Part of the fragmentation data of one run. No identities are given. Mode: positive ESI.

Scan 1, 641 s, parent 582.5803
199.9202 96
209.1357 100
226.9514 113
283.2624 638
284.2662 174
298.3108 147
311.2937 999
312.3050 125
326.3347 214
582.5839 483

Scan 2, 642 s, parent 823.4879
103.0037 178
158.9644 999
184.0749 575
193.0757 174
226.9517 889
430.9109 238
488.8564 208
583.3994 204
798.7560 189
805.5524 254

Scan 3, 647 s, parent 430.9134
90.9800 175
158.9609 999
159.9614 195
203.1047 183
226.9489 390
238.1168 171
291.1588 162
295.2695 162
311.2990 183
337.1619 199

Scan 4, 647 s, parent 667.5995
109.1005 398
181.1013 398
207.1239 406
226.9509 961
362.9248 421
382.3943 616
665.5737 443
665.6174 511
665.6866 390
667.6060 999

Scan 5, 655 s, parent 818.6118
157.0929 320
184.0720 314
226.9510 923
320.1796 333
430.9089 421
478.0708 352
481.2158 390
759.6487 346
815.6729 496
818.6134 999

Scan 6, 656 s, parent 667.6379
226.9521 999
294.9413 425
311.2969 439
362.9184 524
382.3662 453
383.3625 496
430.9070 843
502.8916 637
664.6069 631
667.6398 588

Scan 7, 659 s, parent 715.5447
226.9507 874
339.2895 999
341.3028 402
434.8827 486
488.8817 409
608.5289 479
648.5584 874
649.5660 569
712.5637 375
715.5431 458

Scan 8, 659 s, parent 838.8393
184.0727 175
226.9519 741
242.9287 208
294.9406 243
362.9238 999
363.9222 225
430.9126 798
431.9152 147
498.9083 164
838.8413 166

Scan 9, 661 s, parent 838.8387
159.9689 115
184.0715 128
226.9535 468
294.9382 225
362.9239 665
363.9199 198
430.9125 999
431.9197 214
498.9009 299
573.1602 144

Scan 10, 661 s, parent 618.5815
158.9634 200
185.9891 161
311.2947 453
312.3251 871
313.3265 170
338.3417 999
339.3430 182
596.5724 155
616.5341 185
618.5751 838

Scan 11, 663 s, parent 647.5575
121.0597 263
226.9509 999
242.9216 239
274.2454 234
330.8875 517
336.9753 234
338.3415 273
437.1963 229
644.4637 234
647.5601 512

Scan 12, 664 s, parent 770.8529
158.9628 293
184.0709 447
226.9480 465
362.9264 653
430.9124 999
498.8972 658
566.8845 713
634.8740 190
703.5009 186
768.5909 197

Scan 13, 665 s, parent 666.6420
120.9942 192
158.9606 702
226.9496 230
294.9346 409
311.2937 290
362.9282 545
382.3718 321
430.9137 255
664.6226 290
666.6379 999

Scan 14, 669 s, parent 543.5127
102.0891 437
161.1004 582
347.1615 572
360.9860 495
477.3017 456
539.6866 437
540.5270 456
541.5042 650
541.6198 485
543.5081 999

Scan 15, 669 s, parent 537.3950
158.9669 196
172.1153 205
183.1145 228
197.9815 219
243.0747 233
256.2631 301
284.2915 351
359.2162 214
366.8955 196
537.3959 999

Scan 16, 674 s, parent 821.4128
116.0659 226
157.0951 341
158.1501 238
161.1089 321
184.0675 361
226.9499 373
422.8798 230
685.4388 999
686.4383 606
687.4485 258

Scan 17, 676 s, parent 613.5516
135.0005 295
204.0299 208
218.9234 208
229.9626 185
312.3279 322
363.9285 220
406.9551 189
549.4573 177
611.5341 173
613.5514 999

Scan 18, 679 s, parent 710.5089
164.0084 966
200.9559 500
226.9475 999
293.2834 408
337.2602 425
400.2734 441
437.1708 433
663.4708 599
667.4657 666
710.5112 416

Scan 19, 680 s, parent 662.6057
132.1048 922
226.9506 807
312.3167 922
382.3672 865
387.2338 845
439.2151 903
477.3490 845
552.3316 999
660.1296 826
660.5283 826

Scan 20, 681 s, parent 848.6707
158.9629 654
183.1112 442
226.9487 796
316.2020 407
362.9240 999
381.2682 469
410.9481 548
501.3775 583
715.5577 416
776.6313 407

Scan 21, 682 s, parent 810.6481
73.9682 500
158.9627 643
184.0724 610
216.9206 686
226.9485 686
257.2202 525
274.2469 999
474.9446 517
630.6180 449
691.2412 559

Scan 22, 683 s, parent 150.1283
94.0622 142
107.0731 174
119.0630 145
120.0802 164
129.8652 187
133.0736 158
134.0943 274
135.1012 999
136.1030 148
150.1255 151

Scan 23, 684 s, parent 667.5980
158.9591 439
226.9530 999
249.2341 258
283.2623 356
311.2968 595
330.2366 253
362.9209 385
382.3675 429
665.4225 302
667.6036 634

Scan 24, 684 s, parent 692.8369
206.1317 379
226.9556 999
228.9620 365
313.2842 413
337.3516 372
352.9056 517
362.9146 551
396.7635 400
397.3439 455
398.3340 503

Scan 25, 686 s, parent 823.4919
158.9661 479
184.0694 382
184.0924 239
226.9501 999
294.9445 253
359.2493 226
362.9267 262
430.9163 378
498.8830 230
603.1970 226

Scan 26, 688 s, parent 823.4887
75.9433 263
158.9656 268
184.0722 442
209.1266 244
216.9224 249
226.9510 999
228.9529 239
362.9291 452
494.4914 283
605.9311 249

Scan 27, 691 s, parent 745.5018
164.0080 999
184.0721 500
226.9555 433
228.9651 304
270.9764 299
362.9277 448
603.4841 546
701.4489 983
702.4561 324
745.5024 649

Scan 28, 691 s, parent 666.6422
158.9662 544
188.1136 328
226.9513 999
283.2600 511
311.2893 522
312.2993 633
365.9267 278
430.9287 383
434.8886 283
666.6412 450

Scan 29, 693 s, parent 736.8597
104.0255 333
226.9509 999
361.2771 346
362.9160 405
430.9176 359
463.0912 340
583.8741 379
618.9457 327
635.8792 340
733.4991 411

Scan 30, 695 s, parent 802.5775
226.9505 999
362.9255 448
430.9146 541
498.9118 252
566.8956 476
570.8550 318
634.8584 261
733.4766 355
743.4939 303
800.5458 257

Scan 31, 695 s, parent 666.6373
158.9621 469
226.9484 999
270.2416 288
311.2920 444
312.2991 676
340.1555 257
362.9273 792
430.9084 288
663.6018 267
666.6407 494

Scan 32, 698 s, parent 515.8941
107.9666 286
175.0341 314
216.9295 230
226.9481 999
256.2538 225
262.1778 241
307.1538 270
381.2883 225
413.2623 230
513.3774 258

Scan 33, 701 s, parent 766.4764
184.0721 999
185.0976 144
226.9499 808
294.9362 362
362.9255 913
380.1830 149
430.9113 683
431.9355 158
566.8986 155
766.4799 185

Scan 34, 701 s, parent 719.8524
135.1169 223
184.1766 199
199.1476 196
226.9492 999
242.9251 280
339.2870 206
359.2533 786
362.9249 364
381.1454 199
581.4877 243

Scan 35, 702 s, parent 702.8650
158.9619 97
226.9505 999
227.9539 119
235.1243 44
294.9398 82
297.1039 46
339.2840 51
362.9243 366
430.9090 110
509.4978 59

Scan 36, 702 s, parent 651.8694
107.9670 264
158.9619 282
216.9147 264
226.9502 999
242.9904 362
296.2646 405
301.2977 270
541.5729 306
624.2509 264
649.4517 441

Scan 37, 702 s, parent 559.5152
158.9628 271
216.9206 427
222.2077 208
226.9487 999
226.9738 260
295.1461 243
298.9099 260
503.7515 294
557.4882 225
559.5164 456

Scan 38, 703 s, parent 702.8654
195.0020 62
226.9500 999
228.9512 51
290.9243 51
294.9373 98
362.9231 317
363.9321 54
430.9113 208
431.9146 74
567.4388 51

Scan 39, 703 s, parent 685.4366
76.9449 112
226.9530 330
242.9272 114
311.2586 408
313.1786 120
355.0641 194
430.0885 120
587.5511 114
619.5475 123
685.4319 999

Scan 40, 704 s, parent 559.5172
148.9362 218
226.9445 388
237.1140 276
274.2224 242
303.2724 238
352.9082 286
368.9078 238
469.6625 271
526.8580 242
559.5119 999

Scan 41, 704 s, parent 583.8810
149.0964 363
158.9647 442
162.9357 291
226.9546 999
242.9358 363
276.1956 285
283.2717 327
331.1191 266
523.3577 272
581.3818 291

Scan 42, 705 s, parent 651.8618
149.9379 420
151.0352 326
226.9525 999
252.8771 380
325.0666 346
349.3176 320
379.9222 340
553.5854 340
615.3972 340
619.4201 426

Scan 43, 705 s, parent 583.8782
158.9628 999
175.9562 730
226.9503 730
233.1765 257
243.9427 293
308.9305 299
313.0377 227
525.4391 239
540.6430 233
581.3701 371

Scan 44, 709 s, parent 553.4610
165.0780 203
216.9247 210
226.9497 272
298.9239 176
311.2903 307
379.2133 179
550.6246 172
551.3519 190
551.7295 196
553.4584 999

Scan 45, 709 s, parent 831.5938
184.0755 298
226.9466 999
354.9037 298
362.9197 563
409.0800 251
424.7719 251
430.9077 459
434.6836 294
828.7943 256
831.5972 374

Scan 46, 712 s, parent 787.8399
176.9737 368
184.0728 742
187.0372 381
226.9474 673
242.9268 451
362.9195 999
379.9172 506
731.5006 749
732.4981 721
785.5917 597

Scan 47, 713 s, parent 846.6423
158.9613 334
183.1251 322
226.9547 215
319.2339 227
440.3519 219
500.3533 402
501.3640 219
842.5869 283
843.6306 382
846.6446 999

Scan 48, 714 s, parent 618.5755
102.0932 227
226.9548 201
252.2294 194
311.2937 534
312.3217 234
338.3407 999
476.1813 212
551.3094 179
581.4257 187
618.5835 344

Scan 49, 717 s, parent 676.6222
135.0051 312
226.9515 404
233.1801 294
270.9776 953
363.2234 260
449.9352 277
516.8769 254
542.4958 254
674.4245 266
676.6193 999

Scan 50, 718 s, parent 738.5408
158.9654 456
226.9533 999
362.2725 271
430.9174 554
431.9171 277
465.1958 399
498.8991 404
566.8907 289
634.8723 312
738.5385 312

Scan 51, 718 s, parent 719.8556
117.0712 203
158.9660 315
184.0722 289
226.9510 999
416.9751 252
438.3371 192
578.5284 244
633.5349 207
654.8578 184
701.1774 180

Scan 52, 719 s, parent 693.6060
158.9665 341
184.0712 169
226.9512 999
286.9322 178
311.2918 288
379.3321 157
430.9109 160
549.5341 145
638.8574 142
693.6089 151

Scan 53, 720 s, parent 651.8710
155.0266 394
158.9615 696
226.9495 711
227.9487 340
228.9588 340
242.9221 999
243.0990 386
243.9366 492
624.8175 363
648.6257 371

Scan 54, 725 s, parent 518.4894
106.9505 269
183.0709 275
216.1449 275
226.9498 695
243.9417 304
251.1151 280
385.2204 234
387.3705 251
403.2232 234
518.4872 999

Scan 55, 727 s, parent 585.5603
106.9489 639
158.9661 829
226.9519 859
243.9375 470
283.2721 549
379.1254 420
424.1217 490
522.7728 460
583.5421 739
585.5531 999

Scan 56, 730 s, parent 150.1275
72.0700 549
119.0600 944
120.0818 461
121.0774 505
121.0907 527
133.0749 571
134.0738 615
134.0969 549
135.1055 999
136.0895 527

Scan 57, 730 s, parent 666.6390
127.1528 208
158.9623 302
226.9503 999
338.3427 234
352.8923 280
362.9258 268
430.9163 340
431.9144 247
664.5751 221
666.6406 412

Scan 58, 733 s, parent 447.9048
178.9858 666
180.9966 953
205.1618 696
208.1726 681
349.1985 681
352.7570 999
387.2141 681
389.1852 787
445.2806 772
445.3282 772

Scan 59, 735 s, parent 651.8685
132.1575 269
226.9503 999
242.0336 254
242.9225 326
243.9366 393
245.9402 238
263.8973 254
311.9270 326
357.2432 347
587.4744 243

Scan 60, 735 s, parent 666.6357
158.9614 291
226.9494 999
243.9404 243
257.9665 221
283.2623 330
295.1157 274
338.3447 334
362.9213 599
430.9111 608
666.6354 534

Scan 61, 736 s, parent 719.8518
158.9640 999
184.0735 381
226.9502 694
242.9262 381
302.9952 366
339.2973 496
349.1651 389
359.2630 946
364.2555 366
621.5453 374

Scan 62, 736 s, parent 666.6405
158.9662 315
226.9521 999
306.1678 182
338.3366 330
362.9275 232
366.9200 182
635.7227 205
663.6033 179
664.4546 190
666.6365 566

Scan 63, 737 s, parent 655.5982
163.1084 335
216.9191 559
226.9504 999
227.9518 322
230.9223 322
270.9714 388
311.3088 322
339.3308 683
568.5718 315
655.6014 880

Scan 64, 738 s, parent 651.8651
132.9866 260
139.9566 350
158.9637 639
226.9489 999
228.9622 220
243.9393 250
298.9173 225
543.5474 215
574.8119 215
615.3685 230

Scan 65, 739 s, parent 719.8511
226.9535 999
313.9362 217
339.2867 230
342.3018 213
359.2587 360
360.2874 221
362.9227 256
367.3475 291
379.9214 291
459.2301 226

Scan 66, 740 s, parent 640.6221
226.7795 298
226.9511 682
227.1840 329
294.9314 565
296.9913 298
311.2982 410
312.3284 310
371.1121 323
637.9174 372
640.6194 999

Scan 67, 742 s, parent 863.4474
76.9225 71
158.9642 208
159.9668 53
226.9508 999
294.9354 77
333.2591 65
362.9357 57
430.9155 71
545.1402 55
592.4944 103

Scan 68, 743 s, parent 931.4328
91.8783 57
149.1384 57
158.9662 60
193.9448 54
226.9518 999
227.9554 145
362.9239 100
582.0558 57
619.5118 53
719.8295 52

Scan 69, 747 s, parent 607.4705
158.9644 327
226.9534 999
270.9784 369
283.2669 420
311.2971 638
338.3539 353
398.2791 369
525.4720 369
605.4194 453
607.4768 344

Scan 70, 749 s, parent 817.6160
146.9623 398
184.0728 560
226.9503 560
251.1472 398
362.9243 601
476.2813 430
498.8947 398
591.4908 528
702.8790 406
817.6080 999

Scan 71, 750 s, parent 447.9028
122.0972 796
158.9632 944
180.9809 962
249.0994 870
251.1283 999
257.1143 851
335.1855 851
349.1583 888
403.3839 851
446.2802 870

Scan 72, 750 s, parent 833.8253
184.0792 186
226.9525 616
257.1622 125
294.9362 149
362.9225 425
430.9118 999
498.9020 211
501.3846 137
578.1739 128
766.4733 128

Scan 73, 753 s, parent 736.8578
158.9648 286
226.9501 999
430.9134 440
566.8775 289
600.5358 154
634.8760 228
696.4958 141
733.4995 173
733.5601 170
734.6080 154

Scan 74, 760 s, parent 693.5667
115.0848 301
184.0712 193
216.9239 163
226.9521 999
312.2930 156
354.8870 156
357.1537 186
539.5879 217
540.6075 193
693.5699 410

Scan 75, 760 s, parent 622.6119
149.9042 368
216.9333 337
218.9237 270
226.9528 999
298.9212 319
311.2938 515
312.3247 276
338.3479 466
352.8814 282
622.6168 975

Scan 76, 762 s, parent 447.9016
158.9658 731
178.9887 767
180.9892 999
226.9476 714
316.2633 821
352.8180 981
370.8214 750
445.2772 750
446.2514 963
446.3649 999

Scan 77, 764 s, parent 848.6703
207.9720 247
226.9508 999
226.9831 252
357.2507 322
362.9218 275
430.9555 373
442.1759 261
500.3592 238
501.3601 336
592.5046 373

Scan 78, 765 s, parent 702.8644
114.0053 51
158.9624 129
194.9953 50
226.9501 999
227.9521 82
294.9379 69
362.9249 534
363.9318 51
430.9152 120
591.5012 55

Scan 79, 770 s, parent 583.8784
107.9630 382
158.9626 617
201.1394 414
226.9533 999
235.1307 406
242.9216 593
243.9424 966
251.1282 382
361.1750 479
513.8239 406

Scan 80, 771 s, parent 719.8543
95.0873 380
158.9585 466
226.9492 999
235.0907 366
242.9207 519
311.9326 406
339.2964 500
359.2586 766
362.9152 500
401.9504 393

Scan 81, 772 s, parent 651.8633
123.0395 184
158.9622 221
175.1077 250
175.9549 180
226.9523 999
243.9402 176
369.3893 221
447.8861 192
614.8498 217
648.5632 180

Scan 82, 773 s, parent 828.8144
226.9507 999
231.2005 320
294.9290 653
357.8973 306
413.2580 320
420.8828 386
430.9196 726
434.8825 313
488.8990 313
739.6630 306

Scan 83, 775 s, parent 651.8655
158.9597 334
158.9816 220
174.9524 203
217.1198 207
226.9529 999
242.9226 453
266.9688 254
335.1989 229
340.3279 182
649.5325 203

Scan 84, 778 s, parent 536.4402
158.9641 431
177.1750 532
200.9493 541
226.9476 999
227.1739 458
230.9255 495
270.2354 431
271.1287 458
453.1549 431
534.3215 522

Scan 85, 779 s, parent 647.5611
111.0809 256
183.9819 205
226.9504 251
317.1830 260
385.2952 209
433.2170 205
586.3661 200
606.7983 223
645.4390 260
647.5573 999

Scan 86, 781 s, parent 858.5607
158.9635 500
175.1476 447
226.9501 858
311.9625 649
430.9102 999
447.9070 515
520.8682 447
738.6101 403
790.5667 626
792.5729 388

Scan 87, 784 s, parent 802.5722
96.9328 343
158.9624 453
184.0707 540
226.9518 999
362.9273 848
430.9127 947
566.8931 459
629.9533 343
702.7137 343
743.4834 621

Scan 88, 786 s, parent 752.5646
109.9851 372
158.9622 780
184.0704 999
226.9494 984
250.1894 416
303.0922 387
311.3017 408
361.2739 839
375.2805 452
465.2390 401

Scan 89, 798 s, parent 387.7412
179.9734 414
214.9147 710
232.9232 570
275.1058 400
289.8398 437
296.3297 429
303.1853 429
329.8536 400
337.8961 503
341.1760 999

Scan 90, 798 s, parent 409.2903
250.9308 509
291.8683 414
341.1785 420
342.1802 617
343.1907 681
349.0798 401
349.9164 458
359.1599 687
395.2950 465
409.2881 999

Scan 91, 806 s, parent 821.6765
167.2057 319
181.2296 442
184.0714 999
186.0867 413
548.8691 253
551.7853 261
565.5453 290
602.6308 456
643.0760 362
712.7097 333

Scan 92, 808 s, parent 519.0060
360.8990 451
378.8725 521
387.7469 495
424.4890 610
451.4786 999
451.5040 884
459.3278 521
494.1643 504
507.4849 672
507.9903 716

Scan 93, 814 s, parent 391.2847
149.0240 525
184.0681 575
233.1036 515
234.9353 474
258.9031 565
281.9303 474
310.1798 555
311.9689 494
317.2253 565
327.1689 999

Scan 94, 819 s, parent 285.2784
120.0944 463
198.9260 904
206.9233 463
209.9499 410
215.9579 547
218.9701 463
227.9548 494
239.9092 631
244.9342 999
283.2408 526

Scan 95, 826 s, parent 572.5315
354.4182 565
384.8699 717
422.7945 576
427.9550 619
445.3561 597
446.0364 586
469.3096 597
526.5045 999
526.9971 858
547.4493 619

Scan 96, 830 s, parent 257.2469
165.8993 401
167.9171 474
172.9536 333
174.9834 559
198.9203 463
216.9315 469
218.9354 999
234.9488 694
236.9467 384
252.9278 361

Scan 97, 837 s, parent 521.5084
267.2714 250
359.9247 250
424.9768 286
426.8527 297
433.4777 276
451.4836 484
475.8035 260
480.4807 370
506.7965 312
507.4949 999

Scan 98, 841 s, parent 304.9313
155.9745 360
185.1496 340
210.9604 366
214.9387 326
219.0943 326
229.8764 333
232.0698 480
245.8893 460
263.9023 999
265.9080 433

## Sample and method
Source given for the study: Bryozoan and Tunicates
Mass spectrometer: maXis
Study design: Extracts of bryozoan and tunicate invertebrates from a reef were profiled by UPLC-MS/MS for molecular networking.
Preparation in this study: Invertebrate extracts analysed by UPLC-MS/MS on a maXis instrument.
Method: UPLC-MS/MS, maXis
Material: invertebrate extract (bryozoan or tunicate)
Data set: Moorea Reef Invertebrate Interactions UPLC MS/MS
